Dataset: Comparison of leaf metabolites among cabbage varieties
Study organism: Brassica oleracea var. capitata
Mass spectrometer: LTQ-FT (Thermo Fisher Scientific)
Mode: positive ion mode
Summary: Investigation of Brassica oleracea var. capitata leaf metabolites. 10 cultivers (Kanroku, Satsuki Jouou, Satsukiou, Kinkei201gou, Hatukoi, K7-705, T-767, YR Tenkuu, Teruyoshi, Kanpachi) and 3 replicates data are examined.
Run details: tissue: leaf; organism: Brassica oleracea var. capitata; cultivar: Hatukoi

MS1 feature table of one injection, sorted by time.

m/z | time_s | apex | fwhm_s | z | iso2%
307.989 | 362 | 1.7e4 | 10 | - | -
1080.558 | 362 | 1.7e4 | 7 | - | -
811.876 | 362 | 1.5e4 | 13 | - | -
818.898 | 362 | 1.4e4 | 7 | - | -
310.994 | 362 | 1.4e4 | 7 | - | -
1101.769 | 362 | 1.3e4 | 9 | 1 | -
265.952 | 362 | 1.2e4 | 13 | - | -
267.946 | 362 | 1.2e4 | 9 | - | -
1118.652 | 362 | 8.7e3 | 7 | - | -
309.986 | 364 | 8.7e3 | 10 | - | -
609.230 | 366 | 1.0e4 | 20 | - | -
326.120 | 372 | 4.7e4 | 9 | - | -
258.110 | 372 | 3.0e4 | 6 | - | -
325.123 | 374 | 4.3e4 | 8 | - | -
281.083 | 374 | 2.0e4 | 6 | - | -
327.110 | 374 | 1.2e4 | 6 | - | -
191.102 | 375 | 3.8e4 | 6 | - | -
727.225 | 375 | 2.8e4 | 8 | - | -
476.160 | 375 | 1.6e4 | 33 | - | -
307.102 | 375 | 1.6e4 | 13 | - | -
385.170 | 375 | 1.6e4 | 9 | - | -
204.087 | 377 | 4.7e4 | 21 | - | -
380.032 | 377 | 4.5e4 | 16 | - | -
556.167 | 377 | 4.4e4 | 9 | - | -
377.041 | 377 | 3.2e4 | 11 | - | -
385.109 | 377 | 2.5e4 | 8 | - | -
384.150 | 378 | 4.6e4 | 7 | - | -
147.076 | 378 | 2.9e4 | 14 | - | -
382.082 | 378 | 2.7e4 | 12 | - | -
1139.651 | 380 | 3.2e4 | 7 | - | -
811.417 | 380 | 1.7e4 | 7 | - | -
236.183 | 380 | 1.6e4 | 18 | - | -
836.270 | 382 | 5.5e4 | 13 | - | -
361.153 | 382 | 4.9e4 | 13 | - | -
783.216 | 382 | 3.5e4 | 20 | - | -
383.077 | 382 | 3.3e4 | 14 | - | -
432.171 | 382 | 3.0e4 | 24 | - | -
723.162 | 382 | 2.7e4 | 9 | - | -
494.147 | 382 | 2.7e4 | 9 | - | -
343.122 | 382 | 2.5e4 | 21 | - | -
